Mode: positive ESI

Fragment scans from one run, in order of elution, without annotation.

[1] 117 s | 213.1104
(96.0835,3.4); (107.0479,12.9); (115.0632,4.0); (123.0502,4.0); (125.9850,4.2);
(128.0289,3.8); (135.0765,7.8); (136.0076,3.3); (136.0798,3.5); (137.0550,5.2);
(151.0872,3.2); (155.1058,3.4); (160.0588,3.4); (163.0730,39.9); (164.0830,3.4);
(166.0874,3.8); (167.0703,100.0); (168.0759,14.6); (170.1192,3.6); (180.0818,6.7);
(184.0924,4.4); (194.0881,4.4); (195.1007,48.7); (196.0815,3.2); (213.1109,40.6)

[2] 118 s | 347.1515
(139.0343,3.3); (153.0534,16.1); (154.0582,6.5); (165.0680,5.2); (170.0545,5.0);
(181.0871,3.1); (185.0813,100.0); (186.0833,15.0); (200.0745,3.5); (211.0748,21.4);
(225.0896,4.6); (251.1030,5.7); (253.0846,4.0); (269.1151,4.9); (275.1032,5.5);
(293.1152,3.4); (311.1279,5.4)

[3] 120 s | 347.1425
(125.0583,7.5); (139.0377,5.2); (153.0548,20.3); (154.0612,10.2); (170.0559,5.2);
(185.0811,100.0); (186.0851,11.7); (211.0754,16.9); (311.1270,5.6)

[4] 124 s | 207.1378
(99.0825,13.5); (109.1057,8.1); (112.0467,10.6); (113.0624,8.4); (121.1009,8.1);
(123.1183,17.2); (125.0174,10.3); (133.0988,8.4); (135.0463,7.0); (144.0550,11.7);
(145.0600,6.6); (147.0734,8.8); (149.0945,8.4); (151.0724,7.0); (159.0659,9.2);
(160.0342,12.5); (162.0916,8.4); (167.0369,12.1); (174.0997,7.7); (178.0653,15.0);
(189.1115,14.3); (189.1278,18.3); (190.1662,8.1); (191.0846,10.6); (197.8104,8.1);
(201.0428,7.3); (205.0832,7.7); (207.1393,100.0)

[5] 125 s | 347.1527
(123.0455,7.8); (153.0547,10.6); (168.0574,7.7); (179.0884,7.1); (181.0612,11.0);
(183.0785,16.4); (185.0786,16.2); (207.0797,9.5); (211.0746,100.0); (212.0751,20.0);
(223.0714,5.8); (225.0898,28.7); (226.0921,6.7); (232.0881,7.4); (233.0894,9.2);
(236.0817,7.3); (247.1118,6.5); (250.0998,8.4); (251.1069,12.7); (253.0852,32.1);
(254.0890,5.7); (257.0945,8.7); (265.1298,5.9); (269.1201,10.6); (275.1032,18.5);
(293.1169,35.0); (311.1280,30.4); (312.1347,9.6)

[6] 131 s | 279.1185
(96.0896,55.3); (99.0427,47.4); (123.0734,50.0); (129.0705,71.0); (136.0650,55.3);
(148.0758,63.1); (149.1064,73.7); (153.0576,50.0); (170.1071,52.6); (175.0700,68.4);
(186.0555,89.5); (189.1221,100.0); (204.0691,55.3); (206.0419,92.1); (207.0947,68.4);
(214.0868,73.7); (219.0201,60.5); (219.0920,71.0); (224.0912,50.0); (225.1046,63.1);
(229.0772,55.3); (233.1375,60.5); (243.1212,57.9); (243.1542,71.0); (260.1394,52.6);
(263.0962,52.6); (271.9194,79.0); (276.9184,65.8)

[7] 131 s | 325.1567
(110.0737,16.5); (121.0998,20.9); (133.0980,19.1); (163.0689,22.6); (167.0674,20.0);
(169.0481,18.3); (179.1042,23.5); (194.0617,23.5); (203.0599,23.5); (208.0254,20.9);
(231.1329,20.9); (232.0556,18.3); (234.1616,22.6); (240.1352,16.5); (245.0645,30.4);
(258.0107,20.9); (266.1224,20.0); (272.0974,22.6); (273.1525,20.9); (277.1363,23.5);
(285.0101,25.2); (293.1162,25.2); (305.1566,29.6); (307.0128,17.4); (307.1145,34.8);
(307.1481,60.0); (308.1580,33.1); (323.1440,100.0)

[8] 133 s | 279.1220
(96.0450,8.8); (99.0429,10.0); (123.0829,14.1); (125.0254,14.5); (136.9344,9.2);
(137.0676,10.4); (141.0395,14.1); (153.0874,9.2); (155.0683,8.8); (159.0670,10.8);
(165.0737,10.4); (181.0783,10.8); (190.9556,11.2); (203.0799,10.0); (207.1265,11.2);
(216.1352,13.7); (217.0434,15.7); (222.0485,10.4); (224.1342,9.6); (225.1631,9.6);
(227.0610,9.6); (255.0157,9.6); (255.0518,10.8); (260.0857,16.1); (261.1263,10.4);
(263.1367,17.7); (277.1106,17.7); (279.1192,100.0)

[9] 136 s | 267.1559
(97.0642,4.4); (111.0391,5.9); (119.0905,6.0); (128.0614,5.3); (129.0753,6.0);
(131.0423,5.0); (133.1021,4.8); (149.0731,5.0); (152.0569,4.1); (155.0742,5.0);
(163.0367,4.1); (169.1182,4.3); (180.1034,4.1); (189.0135,6.8); (189.0918,5.0);
(189.1227,3.9); (200.1277,5.0); (205.0875,4.4); (217.0668,4.6); (221.0178,4.1);
(221.0434,4.1); (231.1283,4.1); (233.0840,5.0); (239.1297,4.1); (249.1095,5.3);
(249.1442,6.0); (250.1163,11.2); (267.1544,100.0)

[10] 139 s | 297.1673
(99.0753,7.7); (127.0772,8.0); (130.0523,6.9); (135.0800,7.7); (146.0377,7.7);
(147.0825,6.9); (148.0802,11.7); (154.0838,8.6); (155.0864,6.6); (163.0391,9.7);
(175.0989,6.6); (192.0729,8.6); (210.0462,7.4); (213.1479,6.9); (221.0776,6.6);
(256.1562,8.3); (259.0596,8.0); (271.1770,9.7); (273.0665,7.4); (275.0598,8.6);
(279.0844,9.7); (279.1582,7.7); (282.1597,12.6); (285.0670,8.9); (295.1033,18.3);
(295.1357,11.1); (295.1934,8.3); (297.1670,100.0)

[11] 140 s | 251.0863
(85.0697,51.2); (94.0700,30.5); (95.0469,24.4); (98.0656,36.6); (107.0704,32.9);
(118.9811,31.7); (121.0647,41.5); (136.0141,25.6); (136.0873,35.4); (159.9939,19.5);
(165.9854,20.7); (172.1206,23.2); (183.0341,28.1); (188.0698,20.7); (192.1185,32.9);
(193.0898,23.2); (206.0808,31.7); (211.0041,24.4); (227.0760,47.6); (233.1166,67.1);
(235.1393,26.8); (238.1405,25.6); (239.0807,31.7); (251.0874,100.0)

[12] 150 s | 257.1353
(86.0580,7.8); (101.0633,8.8); (107.0874,6.2); (113.9762,8.8); (123.0762,8.8);
(125.0521,7.0); (131.0591,5.7); (135.0807,6.0); (137.0983,7.0); (139.0089,9.7);
(141.0560,6.5); (143.1026,7.0); (153.0212,8.3); (154.0961,6.5); (161.1358,7.5);
(169.0156,6.0); (169.1169,6.0); (192.0763,6.2); (199.0606,7.5); (221.1564,6.5);
(234.1678,8.0); (237.0857,6.0); (238.1002,7.5); (238.1357,8.5); (239.0379,5.7);
(239.1487,6.5); (249.1018,6.2); (257.1365,100.0)
